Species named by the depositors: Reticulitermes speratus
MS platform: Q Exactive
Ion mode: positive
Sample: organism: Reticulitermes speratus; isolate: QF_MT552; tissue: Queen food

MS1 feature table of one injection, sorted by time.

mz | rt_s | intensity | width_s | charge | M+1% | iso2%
287.1718 | 2848 | 4.5e4 | 27 | - | - | -
571.9054 | 2850 | 2.6e5 | 10 | - | - | -
527.8592 | 2850 | 1.6e5 | 21 | - | - | -
569.9061 | 2850 | 1.5e5 | 11 | 1 | 34 | -
470.8457 | 2850 | 1.4e5 | 10 | - | - | -
553.8589 | 2850 | 1.2e5 | 10 | - | - | -
615.9113 | 2850 | 1.2e5 | 10 | - | - | -
530.9031 | 2850 | 9.4e4 | 11 | - | - | -
550.8749 | 2850 | 9.3e4 | 10 | - | - | -
531.8538 | 2850 | 7.6e4 | 18 | - | - | -
511.8720 | 2850 | 6.6e4 | 14 | - | - | -
427.8147 | 2850 | 6.0e4 | 19 | - | - | -
863.7892 | 2852 | 5.5e4 | 25 | - | - | -
304.3169 | 2854 | 7.0e4 | 14 | - | - | -
267.1592 | 2854 | 4.4e4 | 44 | - | - | -
614.4837 | 2856 | 4.5e4 | 44 | - | - | -
304.2983 | 2858 | 1.4e5 | 46 | - | - | -
608.3859 | 2858 | 4.3e4 | 47 | - | - | -
464.1269 | 2859 | 4.7e4 | 148 | - | - | -
434.2388 | 2859 | 4.6e4 | 37 | - | - | -
824.7707 | 2864 | 1.8e5 | 10 | 1 | 59 | -
287.2350 | 2864 | 7.6e4 | 31 | - | - | -
850.7865 | 2866 | 1.7e5 | 11 | 1 | 46 | -
780.7804 | 2868 | 7.9e4 | 8 | - | - | -
470.8458 | 2870 | 1.5e5 | 10 | - | - | -
571.9050 | 2870 | 1.3e5 | 13 | - | - | -
527.8593 | 2870 | 9.8e4 | 12 | - | - | -
530.9033 | 2870 | 9.6e4 | 10 | - | - | -
569.9056 | 2870 | 9.6e4 | 10 | - | - | -
511.8722 | 2870 | 7.4e4 | 13 | - | - | -
237.1120 | 2872 | 6.8e4 | 55 | - | - | -
292.1749 | 2872 | 4.8e4 | 114 | - | - | -
445.7903 | 2874 | 7.8e4 | 12 | - | - | -
232.1543 | 2876 | 4.6e4 | 17 | - | - | -
466.2652 | 2877 | 4.3e4 | 38 | - | - | -
287.2384 | 2882 | 1.2e5 | 66 | - | - | -
287.2003 | 2882 | 6.0e4 | 40 | - | - | -
304.2873 | 2883 | 6.3e4 | 39 | - | - | -
301.2014 | 2883 | 5.7e4 | 49 | - | - | -
290.2309 | 2885 | 4.7e4 | 44 | - | - | -
